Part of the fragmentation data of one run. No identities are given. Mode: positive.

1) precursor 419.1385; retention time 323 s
191.032	17
193.045	4
217.048	7
218.055	100
219.062	45
223.059	10
359.111	5
387.107	12

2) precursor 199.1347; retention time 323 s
123.080	19
139.111	16
151.077	18
158.961	20
163.039	73
169.085	13
176.976	10
183.100	15
197.079	13
199.131	100

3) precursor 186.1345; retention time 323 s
61.012	12
99.062	8
127.093	29
143.088	25
145.104	50
161.100	29
163.115	100
164.117	11
181.126	12
184.118	11

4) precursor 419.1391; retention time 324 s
191.030	11
218.055	100
219.060	25
223.058	14
387.105	12

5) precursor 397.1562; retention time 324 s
127.038	7
141.055	9
165.054	100
166.059	8
183.065	37
197.082	44
231.065	7
247.098	7
291.084	10
333.095	24

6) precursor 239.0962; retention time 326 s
181.086	88
182.089	6
190.063	8
193.085	5
206.058	5
221.081	100
222.084	14

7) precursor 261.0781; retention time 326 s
165.097	6
181.086	36
182.090	70
183.094	7
189.056	100
190.054	14
221.082	10
243.101	31
259.113	6
261.075	74

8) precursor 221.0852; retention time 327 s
119.051	6
134.956	7
178.944	20
181.086	23
190.062	22
191.069	6
193.086	13
196.956	11
206.055	13
221.081	100

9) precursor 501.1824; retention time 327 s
163.037	6
261.071	35
263.089	100
264.093	16
327.121	6

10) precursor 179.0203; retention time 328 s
101.003	100
119.048	8
151.075	7
162.977	4
163.039	8
177.056	5

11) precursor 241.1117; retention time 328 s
84.961	6
162.974	29
180.984	30
181.086	100
182.087	11
198.997	5
221.081	20
222.084	5
223.060	8
239.126	13

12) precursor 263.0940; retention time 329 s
178.060	22
187.117	24
189.054	39
201.126	100
204.964	70
219.136	29
229.123	64
229.158	21
241.095	23
261.114	75

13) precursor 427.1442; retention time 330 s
232.071	100
233.074	12
327.084	24
328.089	7
399.071	4

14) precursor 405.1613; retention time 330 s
209.081	9
253.083	6
325.108	6
327.087	100
328.088	22
357.134	5
369.096	27
370.102	7
387.107	28
388.109	6

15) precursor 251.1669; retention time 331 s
121.099	23
193.034	17
206.117	17
209.046	25
218.051	24
224.125	21
231.041	100
231.144	15
233.148	18
240.045	60

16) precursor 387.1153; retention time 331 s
253.086	10
271.097	9
283.096	5
299.092	8
323.091	4
325.107	4
327.087	100
328.089	21
341.101	5
369.097	16

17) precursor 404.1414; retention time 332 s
253.087	5
271.097	5
299.094	4
327.086	100
328.088	21
341.103	5
369.096	32
370.098	8
387.107	36
388.109	12

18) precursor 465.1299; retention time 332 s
79.021	5
271.099	5
302.140	6
327.086	100
328.089	17
341.102	7
369.094	40
370.099	5
387.105	50
388.113	10

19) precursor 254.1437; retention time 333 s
136.076	14
176.107	32
177.111	8
194.118	49
195.123	14
204.102	27
205.105	5
208.133	7
222.113	100
223.118	30

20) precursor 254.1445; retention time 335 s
136.076	10
176.108	22
194.118	40
195.122	8
204.103	20
208.133	5
222.113	100
223.117	20

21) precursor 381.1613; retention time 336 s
107.049	21
135.044	18
153.055	98
165.055	100
166.058	11
167.070	11
205.086	12
273.112	21
317.102	14
349.128	17

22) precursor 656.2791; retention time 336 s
218.055	13
276.122	9
403.136	100
404.140	22

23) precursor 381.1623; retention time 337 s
107.049	17
135.044	16
153.055	100
165.055	95
166.058	10
167.070	10
205.086	12
273.112	22
317.102	15
349.128	22

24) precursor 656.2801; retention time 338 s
218.055	8
276.121	10
403.136	100
404.143	13

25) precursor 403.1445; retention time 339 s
217.047	9
218.055	100
219.061	16
371.108	6

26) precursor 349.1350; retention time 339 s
107.050	18
135.046	12
139.076	16
153.054	56
165.054	100
166.058	11
245.118	15
271.097	16
273.110	17
299.090	15

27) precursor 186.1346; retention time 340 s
61.011	13
75.026	11
79.023	11
99.062	12
127.094	48
143.087	10
145.104	70
163.114	100
164.118	11
186.131	19

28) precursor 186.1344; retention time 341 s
61.010	7
75.027	10
127.093	48
145.104	56
146.108	7
161.098	8
163.115	100
164.116	10
181.126	15
186.133	14

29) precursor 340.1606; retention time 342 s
137.061	10
171.068	14
202.087	100
203.089	9
246.082	13
292.102	25
295.092	10
302.114	11
320.099	15
324.121	18

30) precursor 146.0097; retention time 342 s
79.022	13
84.961	11
104.009	20
116.006	61
122.021	22
123.991	100
125.008	18
130.007	13
131.049	22
137.002	16

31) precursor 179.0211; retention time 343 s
101.003	100
102.006	5
102.997	4
119.049	8
162.973	5
163.038	9
177.056	20

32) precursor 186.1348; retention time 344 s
75.026	9
99.062	8
127.094	51
128.093	6
145.105	58
146.107	6
163.115	100
164.116	14
181.127	8
186.131	16

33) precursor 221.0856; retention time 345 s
134.979	10
162.067	25
163.039	12
175.040	11
178.062	27
190.062	100
191.034	36
191.067	25
193.086	74
206.058	57

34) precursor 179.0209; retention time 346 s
101.003	100
102.999	5
119.049	10
163.039	9
177.056	7

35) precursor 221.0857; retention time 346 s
134.978	22
162.068	15
177.125	11
178.062	28
189.056	11
190.063	100
191.035	32
191.070	24
193.087	84
206.058	72

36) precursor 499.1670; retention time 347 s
136.976	14
165.055	58
183.067	15
231.069	28
259.098	27
261.074	100
315.087	53
341.142	17
347.112	49
387.077	23

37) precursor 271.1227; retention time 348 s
196.073	11
211.097	100
212.100	14
253.108	4

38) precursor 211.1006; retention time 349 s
123.085	5
133.099	5
136.052	6
151.076	6
166.063	11
179.109	7
181.049	14
193.121	5
196.073	100
197.078	8

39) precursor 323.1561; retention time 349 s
125.061	16
135.043	12
139.076	100
153.055	22
165.056	15
186.927	6
189.089	6
245.115	12
246.929	9
273.113	34

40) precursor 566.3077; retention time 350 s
136.076	33
159.092	95
235.144	26
263.139	23
287.139	90
288.143	19
304.165	100
305.168	19
350.150	15
467.229	13

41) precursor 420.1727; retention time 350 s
192.066	91
193.069	10
210.076	62
223.061	9
224.092	100
225.096	11
242.103	75
243.105	10
356.112	25
388.138	52

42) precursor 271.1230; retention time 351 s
135.121	5
170.957	5
175.146	8
195.101	5
196.070	12
211.097	100
212.099	12
235.167	17
253.180	7
269.121	4

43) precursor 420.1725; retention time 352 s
192.066	83
193.067	12
210.075	66
224.091	100
225.094	10
242.102	73
243.105	8
356.112	29
388.137	44
389.141	11

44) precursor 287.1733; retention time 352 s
141.111	10
169.106	25
209.137	21
227.148	58
228.150	11
237.132	16
241.163	28
255.142	100
256.146	13
259.172	14

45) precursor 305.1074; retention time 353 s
203.034	100
204.039	12

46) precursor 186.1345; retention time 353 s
75.025	7
93.036	6
99.062	5
109.100	13
127.092	37
144.990	5
145.104	57
163.115	100
164.117	14
181.126	14

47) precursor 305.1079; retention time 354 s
203.034	100
204.038	15

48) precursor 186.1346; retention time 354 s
61.012	8
79.020	7
89.041	13
127.093	58
145.105	77
146.105	10
163.115	100
164.118	16
181.126	14
186.131	15

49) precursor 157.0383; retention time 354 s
79.022	100
81.018	6
106.997	7
116.004	13
125.009	11
146.006	6

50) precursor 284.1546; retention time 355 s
201.124	42
224.132	45
229.051	37
229.123	91
230.125	28
238.143	26
247.132	100
252.123	91
265.143	30
282.175	28

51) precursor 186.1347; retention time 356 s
61.012	8
127.094	35
128.097	8
143.089	9
145.104	66
146.106	11
163.115	100
164.116	16
181.123	10
186.131	13

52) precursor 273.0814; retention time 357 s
255.066	100
256.069	19

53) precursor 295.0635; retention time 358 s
115.043	23
120.080	100
169.054	22
187.076	40
188.084	24
235.094	33
259.060	26
267.148	48
277.047	57
293.163	40

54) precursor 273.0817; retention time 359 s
255.066	100
256.069	20

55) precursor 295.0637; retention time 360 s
157.016	60
203.070	61
213.030	69
217.018	69
234.982	68
236.985	100
239.056	72
251.107	57
255.098	74
275.161	62

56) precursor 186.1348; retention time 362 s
75.027	12
89.044	6
121.070	6
127.093	47
128.096	6
145.105	60
146.107	11
163.115	100
164.117	18
181.126	12

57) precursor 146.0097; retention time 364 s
84.958	21
103.053	29
104.011	30
114.986	19
116.006	74
122.017	31
123.990	89
130.006	32
131.050	100
144.136	25

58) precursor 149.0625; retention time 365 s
103.053	9
107.051	3
116.005	5
118.005	3
123.991	9
130.009	4
131.049	37
132.004	2
132.053	5
149.060	100

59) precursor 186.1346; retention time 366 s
61.012	6
75.027	5
79.020	7
127.093	38
128.094	5
145.105	60
146.106	9
163.115	100
164.117	12
181.127	10

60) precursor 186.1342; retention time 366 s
61.011	9
75.025	7
79.022	11
99.063	7
127.094	50
145.105	67
146.106	8
163.115	100
164.118	19
181.125	12

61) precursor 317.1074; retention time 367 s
105.034	53
134.060	15
155.034	100
162.974	25
180.984	16
231.029	59
233.045	48
240.987	11
298.070	10
315.178	22

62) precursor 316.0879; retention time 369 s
105.033	51
134.060	8
155.034	100
156.038	6
162.974	13
180.985	6
231.029	8
240.991	5
298.070	9
316.084	15

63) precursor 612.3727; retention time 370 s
114.055	30
157.098	10
199.145	25
289.140	34
358.197	19
386.192	16
471.282	43
472.284	10
499.276	100
500.279	27

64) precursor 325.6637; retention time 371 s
123.044	61
162.970	27
168.105	17
170.919	17
205.084	20
246.931	100
248.931	58
249.107	19
285.279	57
323.203	21

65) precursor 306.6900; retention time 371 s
86.096	100
152.946	54
170.955	40
188.966	25
212.091	26
223.121	19
230.957	30
284.110	21
289.139	27
305.162	32

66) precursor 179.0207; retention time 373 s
101.003	100
116.005	5
119.049	8
163.040	10

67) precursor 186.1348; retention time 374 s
61.011	8
75.026	11
127.093	60
128.094	9
145.104	72
146.104	12
163.115	100
164.116	16
181.126	10
186.132	14

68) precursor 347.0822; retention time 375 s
289.037	2
297.040	2
298.050	1
314.042	4
317.025	2
331.045	4
332.053	12
332.102	1
333.058	3
347.077	100

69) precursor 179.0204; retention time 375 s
101.003	100
103.000	7
119.050	11
163.039	8

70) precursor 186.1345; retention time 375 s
61.011	9
75.026	10
99.063	6
127.094	37
145.105	57
146.107	10
163.115	100
164.118	9
181.126	11
186.131	14

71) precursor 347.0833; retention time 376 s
286.047	5
289.034	12
297.039	17
314.042	41
315.045	7
317.030	16
331.045	35
332.053	100
333.056	17

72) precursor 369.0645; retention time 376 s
176.065	38
177.061	31
261.108	34
276.074	32
291.086	37
291.157	64
292.155	40
340.088	33
353.175	30
367.206	100

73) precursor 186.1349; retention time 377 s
75.027	11
79.021	6
99.062	6
127.094	47
145.105	48
146.107	12
163.115	100
164.117	11
181.126	8
186.131	18

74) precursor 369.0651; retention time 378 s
177.052	22
227.074	25
250.967	22
287.122	22
287.205	33
291.227	22
292.111	39
292.991	22
367.212	33
369.060	100

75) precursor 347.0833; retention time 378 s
155.033	10
267.062	10
289.034	10
297.041	19
314.042	34
315.047	9
317.029	17
331.044	34
332.053	100
333.056	21

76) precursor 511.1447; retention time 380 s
267.063	100
268.066	21
285.073	12

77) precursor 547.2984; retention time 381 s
107.082	16
159.116	20
175.150	34
253.197	17
269.152	14
287.161	22
349.215	100
350.217	23
367.229	83
368.230	24

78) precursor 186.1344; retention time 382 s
61.010	8
75.027	7
79.022	7
127.093	31
145.104	65
146.105	8
163.115	100
164.118	14
181.126	14
186.131	18

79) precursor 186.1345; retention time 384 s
61.011	5
75.028	6
99.063	6
127.094	44
145.104	73
146.107	9
163.115	100
164.115	15
181.126	9
186.132	15

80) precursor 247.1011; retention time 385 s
168.916	33
168.938	10
170.915	11
186.926	34
188.925	15
189.055	100
190.058	12
245.044	62
245.080	46
247.098	51

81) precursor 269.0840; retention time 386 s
79.020	14
81.071	11
119.011	10
147.106	10
191.021	11
230.061	12
236.128	11
249.145	11
267.150	16
269.080	100

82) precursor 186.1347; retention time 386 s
75.026	8
79.022	7
89.041	8
127.094	46
145.104	66
146.108	8
163.115	100
164.117	9
181.128	12
186.131	14

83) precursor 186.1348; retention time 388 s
61.010	5
75.027	10
89.042	7
127.094	44
128.094	7
145.104	75
146.108	6
163.115	100
164.116	17
181.126	15

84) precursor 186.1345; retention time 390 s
75.026	6
79.021	7
99.063	10
127.095	46
145.105	76
146.104	9
163.115	100
164.117	14
181.124	14
186.131	12

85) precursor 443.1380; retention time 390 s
224.007	9
225.018	31
241.112	7
262.124	7
309.073	100
310.077	29
311.076	10
327.084	7
367.192	8
413.066	7

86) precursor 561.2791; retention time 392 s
85.029	8
257.155	30
351.199	8
361.179	7
379.191	28
380.190	7
397.200	90
398.202	21
415.212	100
416.213	22

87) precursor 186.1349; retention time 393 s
61.011	7
75.026	8
79.021	8
127.094	46
145.104	66
146.109	11
163.115	100
164.116	18
181.126	11
186.133	14

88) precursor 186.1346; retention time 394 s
75.026	9
79.021	9
127.094	42
128.097	8
145.104	72
146.107	11
163.116	100
164.117	14
181.127	13
186.132	17

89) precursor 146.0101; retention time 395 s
75.026	19
79.019	22
84.959	44
103.008	16
116.004	30
117.007	22
121.967	27
122.018	55
123.990	100
146.010	21

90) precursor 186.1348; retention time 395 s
75.027	9
79.022	8
89.042	8
127.094	38
145.105	66
146.106	11
163.115	100
164.118	14
181.126	11
186.132	16

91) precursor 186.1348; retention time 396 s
75.027	10
79.021	9
99.062	6
127.094	42
128.097	8
145.105	74
146.105	11
163.116	100
164.117	14
181.127	12

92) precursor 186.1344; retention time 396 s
61.011	6
75.026	7
93.036	6
99.062	7
127.094	44
145.104	72
146.106	10
163.115	100
164.117	13
181.126	14

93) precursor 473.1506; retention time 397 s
85.029	12
129.056	12
145.052	8
147.067	18
238.993	11
254.018	37
255.028	14
339.083	100
340.088	28
357.095	19

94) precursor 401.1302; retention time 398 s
201.019	15
203.035	17
253.086	11
269.081	38
271.098	11
299.091	11
327.087	100
328.089	17
369.098	13
399.218	25

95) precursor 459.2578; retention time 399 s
120.081	88
121.084	8
125.060	58
132.101	9
139.076	35
163.076	44
181.087	52
233.165	12
279.171	100
280.174	17

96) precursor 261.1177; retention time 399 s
131.049	4
189.056	100
190.059	13
243.101	25
244.105	4

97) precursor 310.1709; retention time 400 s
189.055	75
190.059	10
243.102	43
244.105	6
261.112	100
262.116	19

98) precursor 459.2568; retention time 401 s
120.081	77
121.084	8
125.059	47
132.102	7
139.075	23
163.076	40
181.086	49
233.165	17
279.170	100
280.174	23

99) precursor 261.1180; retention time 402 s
131.046	4
189.055	100
190.057	14
243.102	21

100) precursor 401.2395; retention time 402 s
99.043	6
199.076	7
201.020	27
203.036	39
241.087	26
269.081	100
270.084	13
287.091	28
367.118	6
370.130	9

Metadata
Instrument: Maxis II HD Bruker q-TOF
Method: filtering window 5 Da
Material: NIH natural products library plate 15
Study: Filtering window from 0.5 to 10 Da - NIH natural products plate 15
